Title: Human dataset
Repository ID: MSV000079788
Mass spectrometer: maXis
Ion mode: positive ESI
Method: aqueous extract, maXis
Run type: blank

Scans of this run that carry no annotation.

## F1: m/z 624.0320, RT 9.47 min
"peak_mz","I(rel)"
"331.9516","2"
"393.9691","4"
"413.9756","2"
"415.9708","2"
"455.9856","3"
"475.9925","3"
"477.9879","5"
"540.0036","12"
"558.0148","4"
"622.0284","100"
"624.0323","2"

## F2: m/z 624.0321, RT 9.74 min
"peak_mz","I(rel)"
"331.9526","3"
"351.9576","2"
"393.9695","5"
"413.9763","3"
"415.9712","2"
"455.9854","3"
"475.9914","4"
"477.9881","7"
"540.0053","15"
"558.0149","5"
"622.0284","100"
"624.0336","3"

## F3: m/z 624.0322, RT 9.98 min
"peak_mz","I(rel)"
"331.9536","2"
"393.9686","3"
"413.9759","2"
"455.9871","3"
"475.9927","3"
"477.9882","5"
"540.0042","12"
"558.0155","4"
"622.0293","100"
"624.0336","3"

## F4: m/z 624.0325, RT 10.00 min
"peak_mz","I(rel)"
"393.9687","3"
"413.9754","3"
"415.9714","2"
"455.9870","3"
"475.9933","3"
"477.9878","6"
"540.0055","12"
"558.0162","4"
"622.0291","100"
"624.0312","2"

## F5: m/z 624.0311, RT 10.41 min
"peak_mz","I(rel)"
"393.9704","3"
"413.9763","2"
"455.9864","3"
"475.9917","4"
"477.9885","4"
"540.0052","13"
"558.0156","5"
"622.0289","100"
"624.0320","2"

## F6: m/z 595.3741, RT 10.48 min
"peak_mz","I(rel)"
"102.9421","12"
"148.9130","14"
"175.0533","15"
"177.1099","16"
"197.0238","14"
"199.0378","13"
"199.0883","13"
"215.8807","16"
"218.1883","13"
"315.2311","12"
"319.2232","13"
"322.8896","12"
"343.1724","14"
"505.8283","15"
"529.8276","14"
"539.3366","14"
"588.3860","12"
"595.3766","100"

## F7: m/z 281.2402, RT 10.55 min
"peak_mz","I(rel)"
"93.0669","4"
"95.0851","13"
"96.0883","4"
"135.1144","5"
"141.9805","4"
"149.0202","100"
"150.0224","13"
"151.1027","6"
"154.1268","5"
"166.0716","4"
"167.0310","4"
"177.1606","6"
"189.0068","4"
"189.8691","5"
"207.0240","5"
"207.0955","5"
"227.8613","4"
"231.8782","4"

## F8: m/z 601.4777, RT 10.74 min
"peak_mz","I(rel)"
"164.9806","31"
"178.9983","100"
"180.0000","37"
"180.9783","34"
"182.9937","36"
"194.9955","33"
"197.0076","49"
"198.9873","32"
"210.9892","30"
"213.0016","69"
"228.9976","82"
"247.0287","26"
"249.0764","33"
"267.0886","37"
"268.0937","32"
"281.1046","29"
"301.1347","39"
"601.4762","77"

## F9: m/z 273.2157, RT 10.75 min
"peak_mz","I(rel)"
"107.0814","17"
"119.0837","21"
"121.0991","17"
"133.1016","13"
"135.0770","12"
"145.0973","17"
"149.0936","20"
"163.1099","13"
"171.1149","15"
"175.1436","13"
"177.1231","18"
"189.1246","13"
"191.1355","15"
"201.1598","19"
"215.1437","13"
"255.1994","14"
"258.1938","27"
"273.2173","100"

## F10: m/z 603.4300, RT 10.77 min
"peak_mz","I(rel)"
"164.9811","26"
"177.1044","12"
"178.9976","28"
"180.9766","20"
"181.9750","12"
"182.9917","10"
"194.9920","12"
"195.9939","11"
"197.0066","24"
"198.0092","11"
"210.9852","10"
"213.0023","10"
"213.1818","10"
"214.9805","12"
"228.9962","16"
"281.0996","17"
"601.4753","29"
"603.4294","100"

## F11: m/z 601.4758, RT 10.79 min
"peak_mz","I(rel)"
"133.0833","17"
"146.0912","20"
"164.9827","32"
"178.9977","100"
"194.9935","30"
"197.0102","43"
"210.9889","29"
"213.0048","24"
"214.9858","22"
"228.9974","31"
"247.0077","17"
"249.0761","34"
"263.0875","23"
"267.0879","18"
"281.0988","21"
"321.2298","17"
"362.3244","16"
"601.4786","42"

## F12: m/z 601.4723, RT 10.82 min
"peak_mz","I(rel)"
"164.9828","33"
"177.1105","18"
"178.9971","100"
"180.9755","25"
"181.9765","18"
"194.9915","56"
"195.9906","21"
"197.0070","68"
"199.0104","17"
"199.2039","16"
"210.9832","36"
"213.0026","33"
"214.9796","24"
"216.9829","18"
"228.9976","68"
"249.0710","20"
"267.0844","29"
"601.4755","60"

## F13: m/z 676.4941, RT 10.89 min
"peak_mz","I(rel)"
"117.0952","16"
"133.0930","23"
"137.1086","13"
"147.1040","17"
"158.0964","14"
"177.1161","13"
"224.1445","15"
"230.1483","14"
"233.1814","19"
"249.1999","15"
"264.2054","13"
"495.3521","14"
"647.4666","14"
"673.5095","16"
"674.1369","33"
"674.4681","27"
"674.7931","20"
"676.4921","100"

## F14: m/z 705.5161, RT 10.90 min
"peak_mz","I(rel)"
"117.0939","28"
"133.0892","74"
"141.1699","30"
"144.0809","32"
"165.1089","25"
"169.0917","23"
"177.1168","41"
"233.1860","29"
"243.2393","30"
"257.2555","27"
"551.3489","30"
"565.3358","24"
"702.1725","23"
"702.4813","38"
"702.8102","38"
"703.5067","34"
"703.5436","40"
"705.5165","100"

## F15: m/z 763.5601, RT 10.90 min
"peak_mz","I(rel)"
"101.0789","16"
"118.1094","18"
"124.0851","16"
"133.0942","35"
"141.1654","20"
"160.0600","18"
"171.1755","28"
"191.1285","25"
"199.0985","16"
"219.1720","19"
"228.1785","21"
"231.0660","16"
"232.1388","27"
"309.2301","18"
"314.2102","17"
"760.5229","18"
"761.5917","17"
"763.5574","100"

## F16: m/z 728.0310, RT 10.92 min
"peak_mz","I(rel)"
"117.0932","15"
"133.0918","41"
"141.1668","23"
"146.0985","24"
"158.0957","13"
"184.8964","15"
"241.1628","13"
"257.2501","13"
"287.2185","13"
"301.7249","13"
"329.1501","13"
"343.2069","13"
"575.4555","13"
"685.4534","33"
"725.8438","19"
"726.1805","20"
"726.5300","23"
"728.0302","100"

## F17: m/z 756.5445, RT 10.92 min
"peak_mz","I(rel)"
"100.0103","46"
"115.0762","57"
"117.0933","100"
"133.0926","83"
"141.1638","47"
"175.1372","70"
"177.1203","52"
"188.1105","80"
"199.1086","81"
"199.2075","45"
"235.1595","49"
"250.1962","51"
"351.2297","46"
"431.2673","62"
"453.3616","44"
"511.1089","47"
"629.4883","45"
"644.7563","48"

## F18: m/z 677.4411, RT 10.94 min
"peak_mz","I(rel)"
"47.0163","11"
"133.0834","15"
"146.0883","12"
"149.0277","10"
"228.1620","15"
"239.8004","9"
"284.8021","10"
"287.0553","9"
"301.7125","9"
"319.2122","9"
"320.2643","9"
"371.1650","9"
"433.2245","10"
"445.2588","11"
"630.7155","9"
"674.4316","12"
"675.4595","20"
"677.4370","100"

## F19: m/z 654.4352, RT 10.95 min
"peak_mz","I(rel)"
"133.0799","14"
"141.1602","17"
"144.0719","14"
"177.1114","14"
"184.8819","16"
"195.0979","12"
"243.1641","12"
"260.1293","12"
"316.2086","12"
"360.2385","12"
"367.2595","15"
"520.1984","12"
"526.3414","13"
"639.0948","12"
"650.8265","12"
"651.4402","12"
"652.7430","17"
"654.4369","100"

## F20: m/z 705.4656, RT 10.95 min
"peak_mz","I(rel)"
"124.0721","16"
"131.1002","20"
"144.0709","23"
"175.0905","23"
"257.2615","14"
"317.1803","16"
"362.7669","15"
"608.3630","15"
"621.3802","17"
"663.4300","14"
"664.0523","14"
"671.7734","16"
"672.0981","16"
"680.1073","14"
"687.4277","14"
"702.4330","19"
"703.5049","31"
"705.4687","100"

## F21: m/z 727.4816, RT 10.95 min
"peak_mz","I(rel)"
"117.0841","13"
"141.1578","22"
"142.1612","12"
"144.0704","19"
"164.0981","13"
"195.1063","13"
"202.1051","11"
"232.0275","11"
"301.2029","13"
"306.8546","11"
"331.1697","11"
"331.1962","11"
"360.7240","10"
"641.6904","11"
"685.4099","37"
"686.4073","31"
"702.8459","12"
"727.4785","100"

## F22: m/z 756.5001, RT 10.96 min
"peak_mz","I(rel)"
"117.0837","25"
"133.0813","15"
"134.0863","11"
"171.1674","13"
"177.1064","18"
"206.1361","15"
"235.1688","11"
"265.1773","11"
"308.2059","11"
"330.2227","11"
"482.8216","13"
"511.0988","11"
"658.8940","12"
"679.4328","14"
"703.9214","13"
"737.4793","12"
"753.4434","12"
"756.4997","100"

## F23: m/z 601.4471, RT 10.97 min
"peak_mz","I(rel)"
"164.9755","46"
"165.9778","21"
"177.1050","19"
"178.9908","67"
"180.9700","70"
"181.9742","22"
"194.9853","85"
"196.9653","25"
"196.9968","23"
"210.9774","30"
"212.9944","28"
"214.9716","46"
"228.9863","45"
"237.0331","23"
"265.0612","18"
"598.4739","24"
"599.6937","19"
"601.4418","100"

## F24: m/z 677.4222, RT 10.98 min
"peak_mz","I(rel)"
"117.0840","33"
"133.0753","39"
"141.1561","22"
"161.0357","15"
"172.1013","15"
"175.1218","29"
"177.0992","52"
"199.1976","16"
"247.0646","17"
"258.1528","16"
"308.2151","16"
"331.1911","14"
"361.2125","16"
"373.1990","17"
"526.8321","16"
"538.3229","24"
"675.4476","26"
"677.4301","100"

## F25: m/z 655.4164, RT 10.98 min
"peak_mz","I(rel)"
"102.0616","17"
"117.0845","37"
"122.0588","15"
"133.0772","15"
"141.1561","23"
"199.0814","27"
"213.0951","14"
"273.1438","19"
"301.7062","14"
"318.8328","14"
"373.2105","31"
"401.2274","15"
"557.3743","16"
"609.3041","16"
"635.8795","15"
"653.4329","31"
"653.7303","32"
"655.4169","100"

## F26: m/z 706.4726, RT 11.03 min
"peak_mz","I(rel)"
"133.0824","15"
"141.1606","10"
"147.0958","10"
"166.0834","9"
"177.1070","17"
"191.1228","16"
"230.2161","10"
"259.2186","10"
"308.2239","15"
"495.2544","12"
"607.3719","14"
"621.4128","14"
"663.4359","15"
"687.4502","12"
"703.5211","17"
"704.4960","20"
"704.5308","13"
"706.4768","100"

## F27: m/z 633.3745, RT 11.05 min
"peak_mz","I(rel)"
"102.0598","13"
"103.0664","11"
"133.0799","11"
"148.1056","11"
"160.9943","12"
"177.0944","15"
"188.0834","12"
"189.0564","11"
"198.8692","12"
"257.2219","15"
"283.2356","11"
"294.1774","16"
"564.3289","11"
"617.8060","11"
"621.3549","15"
"630.0196","11"
"630.6956","11"
"633.3809","100"

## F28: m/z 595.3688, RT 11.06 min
"peak_mz","I(rel)"
"133.0676","15"
"177.0950","13"
"187.0068","16"
"245.1873","14"
"253.1376","14"
"261.1794","16"
"301.1288","16"
"394.2025","14"
"438.2609","15"
"449.1130","13"
"451.2090","15"
"474.3445","13"
"483.3130","14"
"497.2646","12"
"502.7850","16"
"591.3394","14"
"592.3206","14"
"595.3712","100"

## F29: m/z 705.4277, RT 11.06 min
"peak_mz","I(rel)"
"148.0233","11"
"191.0085","9"
"199.1899","16"
"221.1104","17"
"233.1536","12"
"250.1611","23"
"585.8307","9"
"603.5322","9"
"607.3470","9"
"612.8016","10"
"663.3870","17"
"683.7130","12"
"701.7435","13"
"702.7305","12"
"703.0605","17"
"703.4138","16"
"703.7281","14"
"705.4280","100"

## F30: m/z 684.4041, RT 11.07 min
"peak_mz","I(rel)"
"117.0790","7"
"133.0712","7"
"147.0872","10"
"177.0963","10"
"194.1020","12"
"227.0990","8"
"228.1486","7"
"257.2177","8"
"285.2530","7"
"301.2469","7"
"371.2444","7"
"422.2153","7"
"517.3112","7"
"639.0572","7"
"681.4056","10"
"682.4109","26"
"682.7267","18"
"684.4052","100"

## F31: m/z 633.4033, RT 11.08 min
"peak_mz","I(rel)"
"131.0655","13"
"133.0763","22"
"141.1597","12"
"150.0878","12"
"150.1170","11"
"158.0889","11"
"161.0367","11"
"177.1046","11"
"199.0806","13"
"207.1159","11"
"236.1631","10"
"294.2077","13"
"295.2041","12"
"315.2865","11"
"544.0507","12"
"566.3958","11"
"630.7408","13"
"633.4041","100"

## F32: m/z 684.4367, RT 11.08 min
"peak_mz","I(rel)"
"133.0804","10"
"134.0775","9"
"155.0867","8"
"160.0469","8"
"177.1073","10"
"199.1964","10"
"206.1501","8"
"279.0685","7"
"404.1536","8"
"515.3104","8"
"527.3143","9"
"533.3245","9"
"649.6357","8"
"668.7476","7"
"682.0921","7"
"682.4368","23"
"682.7596","21"
"684.4395","100"

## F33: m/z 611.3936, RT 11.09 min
"peak_mz","I(rel)"
"115.0719","13"
"158.9563","18"
"163.0432","16"
"199.1975","13"
"213.1494","13"
"243.2225","22"
"257.2315","18"
"284.7957","19"
"355.6863","12"
"369.1992","12"
"390.2098","15"
"475.2705","22"
"590.0206","12"
"591.6923","12"
"608.4911","14"
"609.3892","23"
"609.4977","12"
"611.3914","100"

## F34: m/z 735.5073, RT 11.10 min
"peak_mz","I(rel)"
"117.0935","8"
"175.1302","7"
"190.0186","6"
"199.0975","7"
"199.2038","10"
"228.1706","6"
"247.0507","7"
"257.2454","8"
"303.6948","7"
"340.8851","6"
"346.2349","7"
"687.4893","6"
"687.8177","7"
"695.4763","9"
"732.1502","8"
"733.1402","6"
"733.5087","12"
"735.5054","100"

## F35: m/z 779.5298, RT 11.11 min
"peak_mz","I(rel)"
"144.0785","10"
"157.1587","10"
"220.1707","9"
"243.1668","10"
"257.1498","11"
"279.2191","10"
"302.2071","11"
"464.2700","10"
"475.8152","10"
"496.8134","9"
"521.2810","10"
"652.9667","10"
"713.4937","10"
"721.4589","10"
"743.0171","12"
"775.0306","10"
"777.5478","16"
"779.5376","100"

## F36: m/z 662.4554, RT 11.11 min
"peak_mz","I(rel)"
"117.0883","16"
"133.0848","14"
"141.1611","13"
"144.0738","11"
"150.0906","10"
"177.1105","11"
"243.2339","17"
"244.2840","12"
"301.8617","12"
"312.3008","11"
"357.1458","11"
"387.2201","10"
"410.2877","10"
"551.3348","11"
"599.3680","11"
"605.3785","10"
"659.5103","19"
"662.4548","100"

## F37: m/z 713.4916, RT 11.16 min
"peak_mz","I(rel)"
"105.9904","12"
"139.1537","10"
"144.0833","11"
"175.1310","17"
"177.1095","18"
"257.1816","10"
"273.2065","11"
"287.2105","12"
"450.3192","11"
"489.9718","11"
"508.3572","12"
"546.3620","12"
"579.3898","12"
"677.4874","11"
"688.4603","12"
"710.5601","17"
"711.4163","13"
"713.4924","100"

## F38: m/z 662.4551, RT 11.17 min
"peak_mz","I(rel)"
"124.0815","10"
"133.0810","14"
"141.1587","17"
"162.9094","11"
"184.8872","16"
"221.1332","13"
"243.8895","13"
"311.2934","11"
"317.2004","12"
"357.8447","9"
"360.2628","12"
"449.2484","10"
"471.6746","10"
"601.7499","10"
"643.7698","10"
"659.4448","10"
"660.5159","15"
"662.4595","100"

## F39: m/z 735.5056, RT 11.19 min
"peak_mz","I(rel)"
"177.9967","12"
"180.1087","10"
"199.0909","13"
"199.2469","10"
"229.1771","11"
"250.1859","17"
"284.8091","15"
"286.2242","12"
"299.1701","10"
"361.0063","10"
"445.2765","16"
"518.3009","10"
"584.3474","15"
"688.4465","19"
"689.1001","10"
"700.1490","10"
"709.4368","11"
"735.5037","100"

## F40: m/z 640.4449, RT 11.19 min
"peak_mz","I(rel)"
"124.0768","11"
"162.9905","11"
"185.1615","11"
"199.0926","19"
"227.0965","11"
"283.2606","17"
"287.7024","11"
"303.1821","11"
"312.2921","13"
"353.7276","11"
"428.3138","12"
"460.3076","11"
"503.3273","16"
"529.4704","11"
"563.3834","11"
"601.4862","12"
"627.1685","14"
"640.4448","100"

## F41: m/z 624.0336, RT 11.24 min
"peak_mz","I(rel)"
"331.9530","3"
"393.9709","4"
"455.9859","5"
"475.9920","5"
"477.9880","6"
"540.0063","15"
"541.0070","3"
"558.0142","5"
"622.0293","100"
"624.0311","4"

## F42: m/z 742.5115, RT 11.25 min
"peak_mz","I(rel)"
"97.0987","14"
"141.1640","27"
"166.0935","15"
"174.9362","15"
"177.1110","26"
"199.0915","17"
"204.0823","14"
"207.7906","17"
"241.2577","15"
"307.8655","14"
"325.2179","14"
"444.9482","15"
"445.2949","14"
"467.8569","14"
"511.5438","15"
"536.8046","15"
"740.5074","29"
"742.5036","100"

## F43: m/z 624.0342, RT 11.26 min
"peak_mz","I(rel)"
"331.9528","3"
"393.9687","5"
"413.9779","2"
"415.9709","3"
"455.9863","4"
"475.9947","4"
"477.9893","7"
"540.0060","15"
"541.0087","3"
"558.0137","6"
"622.0290","100"
"624.0303","3"

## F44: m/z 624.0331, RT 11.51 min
"peak_mz","I(rel)"
"331.9543","2"
"393.9688","4"
"413.9760","2"
"415.9698","2"
"455.9874","3"
"475.9930","3"
"477.9886","5"
"540.0043","12"
"541.0062","3"
"558.0153","5"
"622.0287","100"
"624.0330","2"

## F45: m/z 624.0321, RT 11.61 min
"peak_mz","I(rel)"
"331.9511","2"
"393.9688","4"
"413.9756","2"
"415.9705","3"
"455.9878","2"
"475.9904","3"
"477.9879","5"
"540.0050","11"
"541.0077","2"
"558.0168","4"
"622.0290","100"
"624.0321","3"

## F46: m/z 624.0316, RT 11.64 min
"peak_mz","I(rel)"
"331.9534","2"
"393.9699","3"
"413.9747","2"
"415.9718","2"
"455.9863","3"
"475.9922","3"
"477.9876","5"
"540.0054","11"
"558.0162","5"
"622.0287","100"
"624.0330","3"

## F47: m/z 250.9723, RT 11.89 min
"peak_mz","I(rel)"
"113.9666","9"
"114.9632","18"
"115.9598","100"
"116.9581","10"
"131.9747","10"
"133.9683","19"
"149.9198","10"
"152.0423","9"
"167.9185","10"
"170.9771","11"
"177.9124","9"
"178.9274","10"
"179.1094","10"
"188.9838","11"
"194.9185","9"
"203.9406","11"
"214.9368","13"
"226.8877","10"

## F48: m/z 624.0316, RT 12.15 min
"peak_mz","I(rel)"
"393.9690","3"
"413.9751","2"
"415.9704","2"
"455.9855","2"
"475.9918","2"
"477.9884","4"
"540.0047","11"
"558.0135","4"
"622.0288","100"
"624.0330","2"

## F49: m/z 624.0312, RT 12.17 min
"peak_mz","I(rel)"
"393.9697","3"
"413.9753","2"
"455.9863","2"
"475.9910","3"
"477.9879","4"
"540.0044","12"
"558.0138","4"
"622.0288","100"

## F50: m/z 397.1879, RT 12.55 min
"peak_mz","I(rel)"
"97.9690","28"
"115.9585","100"
"133.9691","43"
"137.9763","17"
"141.9582","28"
"186.9618","22"
"207.9764","17"
"229.9262","20"
"280.9479","17"
"288.9320","27"
"309.9510","17"
"311.9419","33"
"331.2096","19"
"333.9514","17"
"353.9519","33"
"373.9590","18"
"393.9722","33"
"394.9676","21"

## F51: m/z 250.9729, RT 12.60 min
"peak_mz","I(rel)"
"57.0806","14"
"98.0100","11"
"115.9400","13"
"115.9594","100"
"117.9585","11"
"133.9679","20"
"167.9153","20"
"169.9168","11"
"176.0656","11"
"177.9220","11"
"184.9366","11"
"185.9225","14"
"203.9367","11"
"207.1144","11"
"208.9407","17"
"224.2501","11"
"226.9557","12"
"239.8883","15"

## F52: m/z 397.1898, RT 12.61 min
"peak_mz","I(rel)"
"113.9634","17"
"115.9591","100"
"117.9585","10"
"133.9700","17"
"165.0241","11"
"229.9230","14"
"245.9339","11"
"248.9161","22"
"251.0756","10"
"256.8802","11"
"268.9173","10"
"269.9995","15"
"274.9069","10"
"274.9716","12"
"288.9325","14"
"353.9491","18"
"355.9565","16"
"393.9703","26"

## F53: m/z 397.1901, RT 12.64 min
"peak_mz","I(rel)"
"113.9636","15"
"115.9588","100"
"116.9589","18"
"132.9743","16"
"133.9701","26"
"136.9492","18"
"141.9615","16"
"238.8700","23"
"245.9356","23"
"247.9312","24"
"254.9248","14"
"271.9375","20"
"285.9460","15"
"311.9467","21"
"313.9407","17"
"331.9505","15"
"337.9834","18"
"375.9651","19"

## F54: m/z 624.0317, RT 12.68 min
"peak_mz","I(rel)"
"393.9688","3"
"413.9760","3"
"455.9854","2"
"475.9921","3"
"477.9871","5"
"540.0041","12"
"558.0139","4"
"622.0283","100"
"624.0316","2"

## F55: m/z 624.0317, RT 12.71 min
"peak_mz","I(rel)"
"393.9684","3"
"413.9755","2"
"455.9863","2"
"475.9918","3"
"477.9874","5"
"540.0041","12"
"558.0142","5"
"622.0285","100"
"624.0318","2"

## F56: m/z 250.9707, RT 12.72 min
"peak_mz","I(rel)"
"113.9613","12"
"114.9606","15"
"115.9591","100"
"131.9699","9"
"132.9704","13"
"133.9692","13"
"142.0239","9"
"148.0756","9"
"149.9088","13"
"151.9735","11"
"152.9488","16"
"167.9142","16"
"178.9206","11"
"180.8933","8"
"185.9272","17"
"186.9343","9"
"203.9384","14"
"221.1177","9"

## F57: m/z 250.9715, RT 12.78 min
"peak_mz","I(rel)"
"97.9721","9"
"113.9613","31"
"115.9600","100"
"116.9584","17"
"118.9927","9"
"127.1150","9"
"132.9812","9"
"133.9697","15"
"141.9528","9"
"143.9635","11"
"167.9161","21"
"168.9201","11"
"177.9116","9"
"186.9315","14"
"188.9635","12"
"190.9142","9"
"203.9367","9"
"207.0686","9"

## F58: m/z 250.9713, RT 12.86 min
"peak_mz","I(rel)"
"104.0467","7"
"113.9632","14"
"114.9607","8"
"115.9586","100"
"116.9651","9"
"130.9671","8"
"131.9745","7"
"133.9503","13"
"133.9705","28"
"155.0373","8"
"162.9064","9"
"165.9088","7"
"167.9169","8"
"200.9194","7"
"222.8919","7"
"226.9492","7"
"229.0021","8"
"245.1943","9"

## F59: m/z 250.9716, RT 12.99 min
"peak_mz","I(rel)"
"92.9444","10"
"97.9918","7"
"113.9620","10"
"115.9595","100"
"116.9556","13"
"117.9546","22"
"128.8915","7"
"133.9690","19"
"134.0010","8"
"159.8485","7"
"160.9864","9"
"184.9608","8"
"185.9220","7"
"188.9263","9"
"192.9364","7"
"209.9447","15"
"220.8991","8"
"245.9544","8"

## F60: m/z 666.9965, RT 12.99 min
"peak_mz","I(rel)"
"177.0878","2"
"247.9348","3"
"258.9883","2"
"354.9167","3"
"393.9730","4"
"416.9405","3"
"477.9870","3"
"514.6676","2"
"519.9951","3"
"540.0098","11"
"540.0491","2"
"558.0165","4"
"587.7578","2"
"602.0194","2"
"622.0275","100"
"623.0298","18"
"624.0286","3"
"656.0005","3"

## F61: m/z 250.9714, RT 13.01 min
"peak_mz","I(rel)"
"99.9853","8"
"113.9629","9"
"115.9589","100"
"116.9331","9"
"116.9623","10"
"129.9817","9"
"132.9010","10"
"133.9705","35"
"142.9636","9"
"167.9159","14"
"175.9469","12"
"180.1111","11"
"184.9394","9"
"184.9637","9"
"190.8739","12"
"190.9301","12"
"192.8756","12"
"198.9267","10"

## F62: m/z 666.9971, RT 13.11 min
"peak_mz","I(rel)"
"291.9352","4"
"337.1765","3"
"366.3391","3"
"415.9671","3"
"430.8385","3"
"476.0093","4"
"477.9850","5"
"520.0098","3"
"540.0039","11"
"546.3887","3"
"558.0243","5"
"602.0161","3"
"621.8768","3"
"622.0259","100"
"622.1897","3"
"623.0340","12"
"628.9806","3"
"657.9827","3"

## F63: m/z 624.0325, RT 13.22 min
"peak_mz","I(rel)"
"393.9678","3"
"455.9861","3"
"475.9916","2"
"477.9878","5"
"540.0048","11"
"558.0144","4"
"622.0289","100"
"624.0307","2"

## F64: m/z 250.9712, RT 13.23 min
"peak_mz","I(rel)"
"84.1155","10"
"114.9597","9"
"115.9594","100"
"116.9828","9"
"132.8987","8"
"133.9685","40"
"137.9949","10"
"156.8892","8"
"156.9863","12"
"166.9439","9"
"167.9129","11"
"168.9076","8"
"178.9124","9"
"184.9664","8"
"192.9519","8"
"198.9043","8"
"203.9410","10"
"222.9094","10"

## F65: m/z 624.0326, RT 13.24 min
"peak_mz","I(rel)"
"393.9696","3"
"455.9856","2"
"475.9915","3"
"477.9876","5"
"540.0049","13"
"558.0151","4"
"622.0286","100"

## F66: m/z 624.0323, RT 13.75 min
"peak_mz","I(rel)"
"331.9527","2"
"393.9709","4"
"413.9757","2"
"455.9863","2"
"475.9918","3"
"477.9878","5"
"540.0042","12"
"558.0151","5"
"622.0289","100"
"624.0331","3"

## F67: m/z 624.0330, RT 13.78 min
"peak_mz","I(rel)"
"393.9691","3"
"413.9742","2"
"455.9864","3"
"475.9925","3"
"477.9889","5"
"540.0044","13"
"558.0150","4"
"622.0294","100"
"624.0331","3"

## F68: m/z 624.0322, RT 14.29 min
"peak_mz","I(rel)"
"331.9516","2"
"351.9590","2"
"393.9684","4"
"413.9747","2"
"455.9850","3"
"475.9919","4"
"477.9876","6"
"540.0048","13"
"541.0084","3"
"558.0152","6"
"622.0291","100"
"624.0325","3"

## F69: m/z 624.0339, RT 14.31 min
"peak_mz","I(rel)"
"331.9539","2"
"393.9698","3"
"415.9721","2"
"455.9875","3"
"475.9916","3"
"477.9884","5"
"540.0048","12"
"558.0139","5"
"622.0291","100"
"624.0328","3"

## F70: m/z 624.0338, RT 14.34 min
"peak_mz","I(rel)"
"331.9537","2"
"393.9691","3"
"413.9758","2"
"415.9704","2"
"455.9879","3"
"475.9937","3"
"477.9888","5"
"540.0047","15"
"541.0072","2"
"558.0150","6"
"622.0292","100"
"624.0322","3"

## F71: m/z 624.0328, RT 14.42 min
"peak_mz","I(rel)"
"331.9516","3"
"393.9706","3"
"413.9765","2"
"415.9720","2"
"455.9847","2"
"475.9936","3"
"477.9888","6"
"540.0046","15"
"558.0151","4"
"622.0286","100"
"624.0318","3"

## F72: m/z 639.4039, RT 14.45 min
"peak_mz","I(rel)"
"97.0634","7"
"124.0811","9"
"145.1036","9"
"170.0050","7"
"197.0195","9"
"216.0048","7"
"219.2127","7"
"221.1181","10"
"228.8430","8"
"327.1851","7"
"336.1300","7"
"383.0647","9"
"431.3383","7"
"516.3381","9"
"553.2958","12"
"571.4116","9"
"637.5178","9"
"639.4052","100"

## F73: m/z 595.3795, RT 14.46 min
"peak_mz","I(rel)"
"117.0932","8"
"124.0833","10"
"141.1631","7"
"175.1149","8"
"198.9942","7"
"253.1454","8"
"263.0573","8"
"265.1055","7"
"283.2520","7"
"305.9709","8"
"307.1089","8"
"327.2031","8"
"329.1804","7"
"335.1185","12"
"346.3932","11"
"357.2351","7"
"366.8722","8"
"595.3793","100"

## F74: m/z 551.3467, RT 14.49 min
"peak_mz","I(rel)"
"132.0984","12"
"139.0670","14"
"169.1509","13"
"177.1093","11"
"213.1017","11"
"222.9720","12"
"260.9141","12"
"275.1603","13"
"277.2069","15"
"316.8258","13"
"350.1385","12"
"369.1586","11"
"386.7561","13"
"411.9010","13"
"428.0932","15"
"497.8535","13"
"524.1696","12"
"551.3452","100"
